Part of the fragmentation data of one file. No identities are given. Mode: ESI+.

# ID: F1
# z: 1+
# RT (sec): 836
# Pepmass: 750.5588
mass/charge;Abund
88.1121;100

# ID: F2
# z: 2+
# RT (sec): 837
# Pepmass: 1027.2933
mass/charge;Abund
223.0639;5
225.0425;8
239.0950;4
285.0089;27
286.0098;3
299.0620;43
300.0631;9
341.0185;8
355.0699;100
356.0700;23
357.0693;8
359.0283;46
360.0296;9
371.1005;15
372.1061;3
429.0870;21
430.0901;5
445.1220;4

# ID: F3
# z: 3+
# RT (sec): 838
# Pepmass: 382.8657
mass/charge;Abund
91.3671;2
142.9479;8
164.9299;62
244.8960;6
262.9065;18
266.8779;41
284.8886;100
346.8427;3
364.8541;5
382.8656;2

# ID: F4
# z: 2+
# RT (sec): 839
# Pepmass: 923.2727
mass/charge;Abund
149.0446;6
223.0636;18
225.0421;8
237.0792;82
238.0804;11
285.0093;33
299.0620;37
300.0632;7
355.0696;100
356.0718;25
359.0280;49
360.0313;9
371.1030;21
429.0872;17
431.0875;6
1165.5122;6
1220.4033;6
1496.0194;6

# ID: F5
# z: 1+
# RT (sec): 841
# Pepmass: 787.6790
mass/charge;Abund
85.9735;6
342.1912;8
593.7720;7
652.5207;9
657.6442;8
787.6835;100

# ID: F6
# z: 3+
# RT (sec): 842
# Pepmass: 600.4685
mass/charge;Abund
133.0857;18
164.9305;3
177.1120;14
284.8885;10
382.8678;3
386.8365;37
404.8476;100
415.2527;35
502.8232;4
600.4683;11
616.6849;2
650.3940;2
747.4503;3
850.8386;3
1318.9069;3
1332.1251;3

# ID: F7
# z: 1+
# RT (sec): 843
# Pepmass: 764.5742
mass/charge;Abund
63.9604;5
102.1277;100
155.0754;5
212.1396;6
223.2783;7
323.3984;7

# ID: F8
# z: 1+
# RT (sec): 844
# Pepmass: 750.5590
mass/charge;Abund
88.1121;100
545.0391;2

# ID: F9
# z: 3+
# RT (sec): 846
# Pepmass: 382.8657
mass/charge;Abund
142.9479;9
164.9300;71
244.8962;8
262.9066;19
266.8781;42
284.8887;100
346.8427;3
360.0283;3
364.8557;5
382.8658;3

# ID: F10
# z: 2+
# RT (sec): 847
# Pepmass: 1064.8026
mass/charge;Abund
223.0636;8
225.0427;13
239.0948;8
281.0506;8
285.0089;36
286.0096;9
299.0614;41
300.0632;9
341.0186;11
355.0699;100
356.0707;36
357.0685;19
359.0285;54
360.0276;16
361.0268;8
371.1010;19
429.0885;30
430.0926;11

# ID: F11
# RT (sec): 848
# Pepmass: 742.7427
mass/charge;Abund
58.9142;6
111.1324;7
134.1772;9
195.1314;8
408.8190;12
426.8298;14
510.7660;46
528.7780;100
530.7306;9
546.7906;91

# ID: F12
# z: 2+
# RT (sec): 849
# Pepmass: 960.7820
mass/charge;Abund
223.0634;16
225.0428;6
237.0794;78
238.0802;9
239.0951;8
285.0089;29
286.0104;7
299.0617;46
355.0697;100
356.0700;37
357.0691;19
359.0283;48
360.0291;19
371.1018;17
429.0871;28
430.0911;14
648.7452;7
666.7488;28

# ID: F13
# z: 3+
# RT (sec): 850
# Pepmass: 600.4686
mass/charge;Abund
133.0858;19
164.9298;4
177.1118;12
221.1377;3
284.8878;9
368.8298;7
386.8376;27
404.8474;100
415.2535;37
442.3430;2
502.8241;3
553.9525;2
600.4697;9

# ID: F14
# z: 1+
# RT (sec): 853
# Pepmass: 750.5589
mass/charge;Abund
59.0494;3
88.1121;100
497.3326;3

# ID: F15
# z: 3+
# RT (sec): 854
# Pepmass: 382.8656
mass/charge;Abund
142.9481;9
164.9299;67
244.8961;6
262.9066;18
266.8781;46
284.8886;100
346.8445;3
364.8536;5
382.8658;2

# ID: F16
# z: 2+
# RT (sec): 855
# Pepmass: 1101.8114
mass/charge;Abund
225.0434;8
281.0513;8
285.0103;41
299.0617;39
300.0612;6
301.0600;6
355.0690;100
356.0714;35
357.0692;24
359.0282;57
360.0306;16
361.0269;6
371.1021;19
415.0412;6
429.0894;30
430.0874;8
1767.2933;6
2133.6609;7

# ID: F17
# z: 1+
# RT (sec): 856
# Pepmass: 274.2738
mass/charge;Abund
274.2737;100

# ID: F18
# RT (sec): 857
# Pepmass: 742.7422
mass/charge;Abund
51.9289;5
59.0492;7
426.8302;13
448.3750;8
510.7642;55
528.7772;100
543.1938;7
546.7885;84
717.6475;8

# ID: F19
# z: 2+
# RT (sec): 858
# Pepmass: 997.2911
mass/charge;Abund
223.0635;16
225.0428;16
237.0792;63
238.0798;9
281.0513;6
285.0083;29
299.0624;39
300.0617;5
341.0192;6
355.0694;100
356.0708;22
357.0703;7
359.0266;43
360.0317;7
371.1018;24
429.0881;26
944.0120;5
1860.1401;5

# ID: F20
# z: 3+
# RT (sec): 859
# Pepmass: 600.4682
mass/charge;Abund
133.0857;15
164.9300;3
177.1121;12
221.1386;2
284.8889;9
368.8256;3
386.8364;32
404.8474;100
415.2539;39
417.0587;2
600.4709;11
1090.9515;3
1452.6473;3
1717.2416;3

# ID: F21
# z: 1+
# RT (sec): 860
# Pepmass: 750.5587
mass/charge;Abund
88.1121;100
90.1039;2
198.9488;2
470.1226;2

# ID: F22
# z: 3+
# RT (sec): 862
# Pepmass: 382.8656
mass/charge;Abund
142.9478;8
164.9300;67
244.8960;7
262.9064;18
266.8781;43
284.8887;100
346.8446;4
364.8559;5
382.8658;3

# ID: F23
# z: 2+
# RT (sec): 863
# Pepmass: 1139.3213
mass/charge;Abund
223.0640;10
225.0429;13
239.0952;9
285.0095;38
286.0099;10
299.0613;44
300.0628;14
341.0189;11
355.0695;100
356.0704;38
357.0669;25
359.0280;53
360.0286;13
361.0270;13
371.1013;16
429.0874;26
430.0904;9
431.0872;9

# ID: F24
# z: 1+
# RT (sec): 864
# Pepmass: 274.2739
mass/charge;Abund
118.8755;1
274.2739;100

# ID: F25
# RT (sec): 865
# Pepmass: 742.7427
mass/charge;Abund
59.0495;5
85.0417;4
96.9581;5
102.0693;4
256.0665;5
304.9152;5
426.8261;6
469.2059;5
510.7664;40
528.7769;100
546.7890;55
692.7776;6

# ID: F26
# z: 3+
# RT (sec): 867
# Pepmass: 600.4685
mass/charge;Abund
133.0859;22
177.1118;10
266.8796;2
284.8886;10
386.8368;31
404.8476;100
415.2531;40
421.9539;2
502.8303;3
600.4697;9
1092.2905;2
1122.8790;2
1357.1731;3

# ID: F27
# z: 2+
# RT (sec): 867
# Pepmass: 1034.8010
mass/charge;Abund
223.0643;17
225.0423;17
237.0795;96
238.0802;18
239.0961;7
285.0092;35
286.0115;10
299.0618;53
300.0620;8
341.0190;13
355.0695;100
356.0690;43
357.0683;19
359.0270;54
360.0283;19
371.1003;27
429.0880;28
430.0908;8

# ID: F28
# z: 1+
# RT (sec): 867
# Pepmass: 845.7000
mass/charge;Abund
97.9748;74
347.1121;100
381.8551;75
527.6736;77
542.7383;90
693.1369;85

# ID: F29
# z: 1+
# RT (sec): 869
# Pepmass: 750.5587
mass/charge;Abund
88.1121;100

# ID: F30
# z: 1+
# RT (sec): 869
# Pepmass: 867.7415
mass/charge;Abund
118.9555;6
585.4891;7
790.2673;7
867.7418;100

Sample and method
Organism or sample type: Homo sapiens
Instrument: Thermo Q Exactive Orbitrap
Sample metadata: extract: butanol-methanol (1:1); method: positive polarity, reversed-phase C18; material: LNCaP AI cells; chromatography: Reversed phase; Acquity CSH C18 (100 x 2.1mm, 1.7um)
Project: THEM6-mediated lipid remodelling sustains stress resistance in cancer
